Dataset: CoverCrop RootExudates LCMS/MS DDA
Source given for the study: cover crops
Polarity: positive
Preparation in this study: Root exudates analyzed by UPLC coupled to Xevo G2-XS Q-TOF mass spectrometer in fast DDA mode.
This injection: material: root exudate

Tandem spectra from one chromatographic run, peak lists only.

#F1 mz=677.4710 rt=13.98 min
strong (>30%): 211.0960 582.4661 641.5741 677.4685
medium (5-30%): 106.9635 124.0839 227.2356 350.3415 395.2542 527.4728 541.5367 637.4899 664.1342

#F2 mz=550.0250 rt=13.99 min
strong (>30%): 116.1096 149.0944 186.1188 200.1703 244.1634 299.1776 308.2901 329.1667 359.2421 372.2520 404.8576 447.2911 495.2770 505.3931 533.4380

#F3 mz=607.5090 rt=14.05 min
strong (>30%): 98.9214 144.1154 178.0722 308.0399 337.1534 390.1710 548.8556 552.3378

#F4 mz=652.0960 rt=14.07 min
strong (>30%): 89.0471 130.0289 133.0928 141.1684 184.0831 343.2521 345.2885 387.2343 478.3293 495.4609 507.1913 517.4835 548.4959 561.3436 570.9427 583.1453 594.4570 616.5868 624.3730 625.3965

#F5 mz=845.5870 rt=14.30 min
strong (>30%): 836.6410 845.5775
medium (5-30%): 173.1278 261.0599 307.1508 379.1729 547.3447 591.0344 591.3984 687.1242 727.1668 800.7256 805.5692

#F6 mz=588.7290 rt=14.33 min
strong (>30%): 81.0352 111.1150 186.1212 326.9443 332.2118 382.2319 438.2740 446.2985 482.2842 524.8366 528.5353 545.1840 563.3666 570.4359 570.5032 574.8854

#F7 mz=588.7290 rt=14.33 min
strong (>30%): 222.0990 268.2235 269.2480 289.1228 361.2076 467.3171 467.8113 481.9330 487.8277 496.3409 547.4191 548.2941 571.3922 578.9479 584.7245

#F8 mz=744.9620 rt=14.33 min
strong (>30%): 124.0814 172.1035 177.1008 311.3055 410.1393 425.0951 447.7846 523.8594 547.3441 554.3867 574.4597 585.4074 629.5339 670.4083 670.4328 701.4610 725.0969

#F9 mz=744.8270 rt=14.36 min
strong (>30%): 744.8243
medium (5-30%): 115.0712 133.0809 170.0687 279.1799 371.1729 512.3386 515.4877 574.1887 583.5460 600.5442 723.1153

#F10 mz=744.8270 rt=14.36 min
strong (>30%): 744.8373
medium (5-30%): 96.9280 159.1097 312.3249 363.9555 440.7561 490.9299 503.2682 528.3391 543.3932 621.8812 655.4525 699.4476 722.0133

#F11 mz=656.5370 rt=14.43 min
strong (>30%): 181.0626 199.2071 221.1378 278.1066 287.1907 307.9315 415.2475 415.2663 459.2794 600.2354 610.4037 639.6306

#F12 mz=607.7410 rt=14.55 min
strong (>30%): 438.7860 484.2996 505.3142 537.3297 552.3311 590.1818 591.6221 603.9445

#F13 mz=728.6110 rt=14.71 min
strong (>30%): 728.6132
medium (5-30%): 74.0942 262.1863 276.1290 276.1895 374.3069 375.3257 551.6929
weak (<5%): 262.1704 283.0578 345.0203 374.2923 566.1780

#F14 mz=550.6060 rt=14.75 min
strong (>30%): 234.9914 268.0677 292.1855 305.2531 326.3004 327.3060 383.0874 498.2990

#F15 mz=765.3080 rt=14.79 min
strong (>30%): 71.0541 107.9744 249.1258 345.2020 421.9843 442.0092 605.1735 685.4664 737.4925 744.2328

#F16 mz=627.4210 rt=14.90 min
strong (>30%): 74.1043 117.0919 136.0416 163.0660 175.1248 177.1164 244.1694 265.1417 287.0797 357.0862 379.2510 467.3181 488.5041 495.8405 546.9586 563.3797 571.3444 627.4159

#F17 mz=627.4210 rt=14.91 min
strong (>30%): 97.0667 233.1680 244.1582 244.1918 244.2039 313.1970 356.0675 372.1592 389.2466 408.2433 409.7618 497.3186 505.3333 581.5529 590.9447 612.5105

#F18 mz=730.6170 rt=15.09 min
strong (>30%): 345.0128 396.8950 629.4217

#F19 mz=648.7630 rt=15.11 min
strong (>30%): 648.7725
medium (5-30%): 269.2503 283.1742 419.3718 459.1670 473.2100 491.3472 608.9570 630.4032

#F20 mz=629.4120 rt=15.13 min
strong (>30%): 133.0896 173.0251 175.0337 204.9884 235.2025 442.2724 491.2447 495.3956 517.4142 548.9265 572.7075 602.3530

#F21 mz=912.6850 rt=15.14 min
strong (>30%): 912.6841
medium (5-30%): 368.1142 463.1410 680.8309 789.3366
weak (<5%): 185.1360 506.0966 830.9558 853.8175 854.5341 863.0599

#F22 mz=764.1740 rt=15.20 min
strong (>30%): 284.0646 562.9418 663.9656 714.4789
medium (5-30%): 405.1526 719.4649

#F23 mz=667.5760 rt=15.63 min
strong (>30%): 667.5670
medium (5-30%): 128.0741 159.1362 219.0610 271.0535 315.1170 468.2932 489.0303 560.2932 644.0547

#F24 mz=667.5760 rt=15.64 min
strong (>30%): 283.2541 315.1639 352.9384 369.2162 429.1576 467.8107 542.0297 581.4757 583.4528 631.5598 638.6844 659.7117

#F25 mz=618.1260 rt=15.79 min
strong (>30%): 618.1313
medium (5-30%): 175.9300 362.0613
weak (<5%): 192.0411 255.2301 572.3678

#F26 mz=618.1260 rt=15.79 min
strong (>30%): 244.1376 257.1328 269.2535 283.2620 283.2731 356.0716 377.2207 453.5393 494.9782 556.9777 577.9453 589.0048

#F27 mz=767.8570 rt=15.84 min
strong (>30%): 219.0404 260.9453 349.0069 576.9034 583.4101 641.4376 683.9968 761.5052
medium (5-30%): 468.0868 703.4860 709.5807 737.4882 760.3449

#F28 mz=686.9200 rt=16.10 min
strong (>30%): 197.0121 374.3112 432.2717 502.4568 597.0560

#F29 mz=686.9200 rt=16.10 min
strong (>30%): 355.0811 357.0766 415.2563 459.2830 535.1787 551.9658 558.3061 561.9949 577.5319 593.1416 641.4121

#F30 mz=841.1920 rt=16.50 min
strong (>30%): 841.1967
medium (5-30%): 309.1888 533.0126 548.5428 583.3156 704.4716 820.3001
weak (<5%): 407.1224 420.8746 488.0098 720.0844 773.6478 783.6862 814.5327

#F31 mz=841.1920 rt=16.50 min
strong (>30%): 841.1835
medium (5-30%): 216.9283 226.9470 243.9473 569.0858 593.0800 600.9499 664.9140 689.7585 715.4529 800.9743 803.1500 816.7413 825.9972

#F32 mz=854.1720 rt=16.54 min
strong (>30%): 446.8942 515.8910 583.8990 671.9267 684.9749
medium (5-30%): 148.9581 226.9507 378.8915 379.9128 430.9096 447.8878 447.9011 463.0596 566.8960 581.9455 582.8250 582.8745 583.8619 590.8633 623.8129 633.8156 651.3002 651.8804 797.4863 821.2528 838.0229 841.5231

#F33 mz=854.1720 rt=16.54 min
strong (>30%): 854.1747
medium (5-30%): 90.9824 430.9099 446.9041 514.8674 582.8647 583.8848 651.8655 833.2454
weak (<5%): 226.9614 226.9721 242.9151 378.8919 410.9110 422.8870 430.9323 446.8813 447.8956 463.9047 514.8803 538.8651 566.8881 583.8692 626.2446 634.8903 654.7909 719.8486 814.9236

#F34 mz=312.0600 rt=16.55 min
strong (>30%): 155.8910 155.9022 156.8918
medium (5-30%): 84.9649 105.9587 148.0877 172.9828 185.8984 186.8946 186.9062 188.9114 189.1140 195.8809 208.9819 213.0092 213.1174 214.1064 226.0634 229.9007 230.8772 231.1293 257.2209 266.0517 267.1684 270.0543 271.1629 282.8566 295.2050
